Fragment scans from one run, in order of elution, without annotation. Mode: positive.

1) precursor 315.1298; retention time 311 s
149.0631/999,105.0354/372,150.0664/131

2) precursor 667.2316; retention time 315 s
353.1078/999,337.1139/977,609.2678/198,354.1095/192,338.1141/164,549.2459/107,610.2683/93,353.2042/92,227.1478/83,335.2285/74,622.0453/63,287.1762/58,489.2160/57,335.1944/51,351.2249/49,665.3900/48,337.2089/47,369.1899/45,351.1852/45,665.4299/40,409.1675/30

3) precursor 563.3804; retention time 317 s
563.3865/999,561.3520/219,227.1333/74,125.0969/52,373.1969/42,337.1078/39,560.3491/34,353.1117/33,189.1123/28,171.1083/28,415.2361/24,323.1937/23,387.2129/22,335.1888/22,249.1587/22,125.0637/22,385.3179/21,447.2817/21,213.1133/21,338.1147/20,245.1462/19,525.2696/19,491.2898/19,421.2618/18

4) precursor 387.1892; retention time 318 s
105.0717/999,121.0670/239,106.0748/126,93.0712/81,119.0517/36,103.0553/34

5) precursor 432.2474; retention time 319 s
105.0716/999,121.0666/465,227.1315/188,245.1425/186,125.0995/183,123.1172/115,106.0758/114,129.0555/105,111.0459/96,122.0710/88,243.1599/83,97.1039/77,119.0529/75,228.1376/71,109.1042/69,267.1302/69,429.2882/67,189.1169/65,147.0696/63,197.0146/54,149.0965/54,187.1344/47,139.0536/47

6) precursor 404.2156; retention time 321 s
105.0720/999,121.0668/863,129.0576/170,147.0676/114,111.0465/104,93.0714/100,212.1240/99,122.0702/61,383.1818/52,105.0358/49,119.0527/47,149.0652/45,91.0561/43,195.0981/43,159.1230/42

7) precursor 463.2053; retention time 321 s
463.2052/999,347.1223/158,461.2975/64,233.0833/47,461.2617/42,125.0995/35,143.0040/27,348.1084/25,149.0636/24

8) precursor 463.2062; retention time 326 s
463.2058/999,341.1678/118,243.0930/88,461.2612/85,460.3429/75,347.1205/65,443.2862/44,171.1059/40,263.0903/37,149.0580/33,161.1016/32

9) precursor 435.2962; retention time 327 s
139.0533/999,435.2955/567,121.0419/135,433.2660/121,140.0553/82,417.2852/72,83.0881/42,111.0816/30

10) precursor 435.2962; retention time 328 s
139.0526/999,435.2924/702,433.2635/185,121.0424/150,140.0556/72,417.2830/57,141.1300/48,111.0854/47,83.0868/39,135.1186/31

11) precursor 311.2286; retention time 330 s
149.0633/999,105.0361/302,311.2307/165,151.1171/80,105.0711/77,119.0498/68,121.0999/65,149.1002/65,135.1246/62,95.0490/62,107.0846/60,109.0639/56,309.2000/54,133.0938/54,275.2071/51,93.0716/50,123.0831/49

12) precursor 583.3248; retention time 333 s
583.3226/999,337.1126/319,581.3378/279,395.2186/165,227.1340/97,580.3350/77,338.1104/76,409.2311/70,245.1418/67,580.3657/66,211.1033/66,267.1609/65,133.0927/56,261.1072/54,177.1124/52,373.2470/48,309.1808/48,197.0809/44,189.1145/40

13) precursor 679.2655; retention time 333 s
365.1447/999,337.1126/603,366.1470/251,385.1947/133,338.1183/107,677.4095/72,351.2214/69,365.1978/44,409.1760/38,335.2232/38,367.1803/35,367.2197/33,386.2000/33,367.1500/32

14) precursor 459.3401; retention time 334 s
459.3395/999,457.3267/130,457.2485/35,245.1350/32,197.0156/28

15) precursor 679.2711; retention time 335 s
365.1455/999,337.1122/494,366.1481/206,338.1136/138,385.2030/104,351.2250/77,367.1522/53,335.2283/47,677.4517/43,227.1348/39,677.3346/38,367.2198/32,369.2007/31

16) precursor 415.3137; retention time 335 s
415.3134/999,413.2966/160,371.2248/40,247.0968/37,285.0741/35,105.0346/32,223.1417/31

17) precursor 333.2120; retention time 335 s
149.0625/999,105.0356/199,150.0654/112,333.2086/42,106.0394/40

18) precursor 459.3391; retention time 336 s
459.3398/999,457.3239/112,457.2700/33,301.1067/26,147.1218/25,205.1286/25,353.2198/25

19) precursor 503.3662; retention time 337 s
503.3668/999,501.3398/116,501.2842/61,261.1140/34

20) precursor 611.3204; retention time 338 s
611.3184/999,423.2084/182,437.2253/88,609.3409/51,211.0974/41,197.0850/41,424.2163/35,227.1363/24,438.2265/19,401.2267/17,608.3829/14,337.1157/14,213.1177/12,189.1161/12,608.3270/11,609.4022/11,212.1017/10,415.2452/10,425.2098/9,175.1019/8,365.1382/8,135.0858/8,403.2316/8,383.1877/7,229.1431/7,335.2240/7,591.3345/7,277.2253/7

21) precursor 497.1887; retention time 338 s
497.1910/999,381.1034/124,233.0844/93,261.1163/76,495.3082/51,495.2527/35,261.0816/32,495.3899/31,125.0981/30,494.2566/30,137.1003/26,283.1773/26,319.1909/26

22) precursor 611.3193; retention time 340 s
611.3200/999,423.2073/249,437.2245/100,609.3382/82,609.3708/76,211.1020/53,227.1330/41,438.2242/41,365.1479/37,608.3294/31,337.1157/29,608.4094/28,401.2309/22,197.0786/22,133.0904/22,263.0865/22,335.1893/21,385.1981/20

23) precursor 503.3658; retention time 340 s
503.3681/999,501.3507/157,501.2901/81,261.1165/44,275.1235/40,149.0972/32,500.1907/32,262.1211/31,245.0733/29,223.1009/28

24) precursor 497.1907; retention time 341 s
497.1890/999,233.0835/296,381.1035/262,382.1064/70,277.0768/53,234.0895/38,129.0544/26,495.3048/22,149.1003/18,495.2761/13,383.1046/13,133.0895/12,494.3473/11,261.1173/10,105.0368/10,305.1053/10,463.3799/10,150.0678/9

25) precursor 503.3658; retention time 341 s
503.3679/999,501.3498/191,501.3003/60,399.1616/59,417.1786/33,245.0757/29

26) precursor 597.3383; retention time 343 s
597.3377/999,409.2306/212,595.3593/204,437.2234/88,227.1351/54,211.1006/51,410.2292/48,387.2497/34,125.1004/33,594.3488/25,413.2271/24,438.2292/24,123.0823/20,407.0646/19,595.2701/18,337.1151/18,189.1159/18,583.3165/14,97.1036/13,395.2150/13,353.2257/13,153.0956/12,354.2178/12,351.2232/11,279.1973/11,171.1061/11,369.1972/11,283.1625/11

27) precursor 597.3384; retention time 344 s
597.3394/999,595.3589/326,409.2288/264,437.2249/89,211.1000/81,227.1347/80,410.2342/73,189.1175/49,337.1073/40,245.1445/37,387.2466/35,438.2324/29,183.1046/21,125.1005/20,389.2523/20,223.1350/19,319.1530/18,353.2151/18,381.2144/18,177.1295/17,351.1920/17,413.2262/17,594.3273/17,93.0716/17,121.0676/16,212.1037/16,171.1082/16

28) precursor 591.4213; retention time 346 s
591.4208/999,589.4012/286,337.1118/238,227.1338/179,245.1437/117,189.1155/104,351.2214/80,171.1053/68,589.3094/68,338.1181/68,125.0970/61,369.2319/60,365.1392/56,279.1620/54,371.2206/54,387.2136/49,261.1172/47,381.1404/45,97.1042/42,413.3517/42,228.1348/38,333.2146/37,133.0898/37,387.2434/36,401.1906/36,335.2320/36,351.1862/36

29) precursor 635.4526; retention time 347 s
635.4496/999,633.4269/185,337.1133/160,633.3901/150,321.2092/51,319.2049/44,227.1328/42,416.2683/38,632.3672/36,321.1777/35,617.3366/35,323.1988/34

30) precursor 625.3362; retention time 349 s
622.0444/999,625.3359/597,623.0468/256,437.2265/162,540.0195/114,478.0023/48,558.0328/47,211.0995/45,438.2296/34,476.0057/33,393.9818/31

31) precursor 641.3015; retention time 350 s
641.3006/999,453.1916/797,227.1335/623,471.2027/368,263.0889/215,454.1952/205,472.2096/104,301.1050/99,245.0774/97,415.1746/88,639.3571/77,337.1147/65,397.1663/56,228.1370/53,319.1158/51,189.1183/49,638.3806/46,331.1931/43,457.1836/41,638.3436/40,227.0649/38,397.2280/37,473.2119/37,323.1896/32,264.0979/32,171.1033/31,337.2561/31,383.2245/26

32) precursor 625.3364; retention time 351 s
622.0443/999,623.0477/254,625.3359/216,540.0181/114,437.2249/53,478.0039/51,558.0296/47,393.9804/32

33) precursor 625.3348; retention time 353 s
622.0450/999,623.0480/254,625.3345/121,540.0199/105,478.0022/42,558.0283/40,437.2255/37,476.0029/33

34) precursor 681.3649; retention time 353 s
365.1458/999,337.1137/567,679.4788/462,681.3640/358,366.1496/315,338.1208/92,381.1453/91,367.2144/86,365.2433/75,367.1541/73,679.3862/65,678.4570/58,351.1719/52,321.2155/51,385.1743/46,227.1305/46,369.1869/45,679.3429/45,267.1269/45,368.2262/45,337.2442/43,493.2493/43,365.1995/41,367.2518/38,349.1494/30

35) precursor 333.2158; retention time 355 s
149.0629/999,105.0361/285,150.0684/138,331.1980/44

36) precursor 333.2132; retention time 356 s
149.0635/999,105.0364/274,150.0677/155,331.1987/50,333.2138/39,197.0160/30

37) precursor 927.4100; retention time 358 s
927.4105/999,867.3829/272,868.3919/146,807.3670/96,808.3712/59,613.3032/57,869.3983/49,747.3325/39,614.3091/32,611.2860/27,425.2391/27,924.5023/22,365.2229/21,687.3138/21,808.3277/21,612.2906/20,688.3224/20,247.1599/18

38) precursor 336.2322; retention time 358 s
149.0640/999,215.0285/750,105.0360/746,197.0175/440,179.0072/256,150.0667/149,285.0732/148,160.9963/112,267.0622/100,216.0311/69,106.0392/68,151.0719/67,233.0408/51,95.0511/38,198.0223/38,77.0394/32

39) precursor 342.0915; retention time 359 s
105.0358/999,149.0632/723,283.0336/256,239.0062/245,150.9884/204,212.9898/190,195.0145/108,163.0800/86,168.9995/86,265.0190/71,106.0390/68,150.0667/67,230.9995/60,194.9806/51,95.0517/51,177.0052/45,200.9900/40,220.9950/39,257.0207/38,284.0368/37

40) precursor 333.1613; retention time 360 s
149.0633/999,105.0357/305,150.0668/109,215.0287/93,197.0173/58,179.0065/34

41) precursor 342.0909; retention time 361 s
105.0356/999,149.0634/716,283.0341/251,239.0066/234,212.9901/223,150.9873/198,195.0152/104,231.0011/97,168.9995/96,106.0395/79,163.0781/74,150.0669/70,95.0506/57,265.0186/44,220.9955/43,194.9813/39,153.9954/34,177.0035/33,237.0101/33,285.0332/31

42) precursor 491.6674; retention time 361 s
334.1048/999,149.0635/527,105.0355/289,475.1187/278,335.1072/130,371.0899/117,215.0284/101,389.1008/87,285.0717/81,476.1220/73,197.0172/60,267.0612/59,150.0666/58,345.0736/34,179.0064/31

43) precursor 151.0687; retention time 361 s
105.0374/999,95.0508/330,77.0398/204,149.0631/174,106.0401/169,96.0548/30

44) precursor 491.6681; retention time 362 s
334.1055/999,149.0635/579,105.0360/337,475.1194/287,371.0911/125,335.1081/122,215.0289/110,389.1011/91,285.0721/89,476.1238/79,150.0672/63,267.0623/62,197.0175/61,179.0079/37,345.0739/34

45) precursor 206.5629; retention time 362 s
197.0178/999,105.0366/860,179.0066/569,160.9945/246,150.9881/183,95.0518/128,77.0395/107,117.0037/80,106.0403/79,168.9987/70

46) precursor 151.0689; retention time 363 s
105.0374/999,95.0512/336,77.0401/221,149.0634/170,106.0399/167,96.0548/37

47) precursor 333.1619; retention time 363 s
149.0636/999,105.0358/320,215.0288/117,150.0667/115,197.0181/79,179.0068/39

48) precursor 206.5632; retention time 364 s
105.0370/999,197.0184/953,179.0069/434,160.9946/187,77.0382/145,95.0509/142,150.9874/102,117.0044/60,169.0033/59

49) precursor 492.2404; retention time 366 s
334.1060/999,149.0638/503,105.0359/282,475.1203/275,371.0917/120,335.1089/95,215.0287/89,389.1020/86,285.0740/79,476.1227/65,197.0181/61,267.0612/54,150.0677/51

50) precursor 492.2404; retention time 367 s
334.1057/999,149.0638/559,105.0360/327,475.1200/296,371.0914/115,215.0293/101,335.1087/98,285.0738/86,389.1033/84,197.0182/77,476.1232/73,267.0613/62,150.0678/44,179.0076/34,345.0755/31

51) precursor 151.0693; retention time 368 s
105.0378/999,95.0515/352,77.0399/201,106.0407/169,149.0634/160,96.0546/42

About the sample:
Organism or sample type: Homo sapiens
Acquired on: maXis
Study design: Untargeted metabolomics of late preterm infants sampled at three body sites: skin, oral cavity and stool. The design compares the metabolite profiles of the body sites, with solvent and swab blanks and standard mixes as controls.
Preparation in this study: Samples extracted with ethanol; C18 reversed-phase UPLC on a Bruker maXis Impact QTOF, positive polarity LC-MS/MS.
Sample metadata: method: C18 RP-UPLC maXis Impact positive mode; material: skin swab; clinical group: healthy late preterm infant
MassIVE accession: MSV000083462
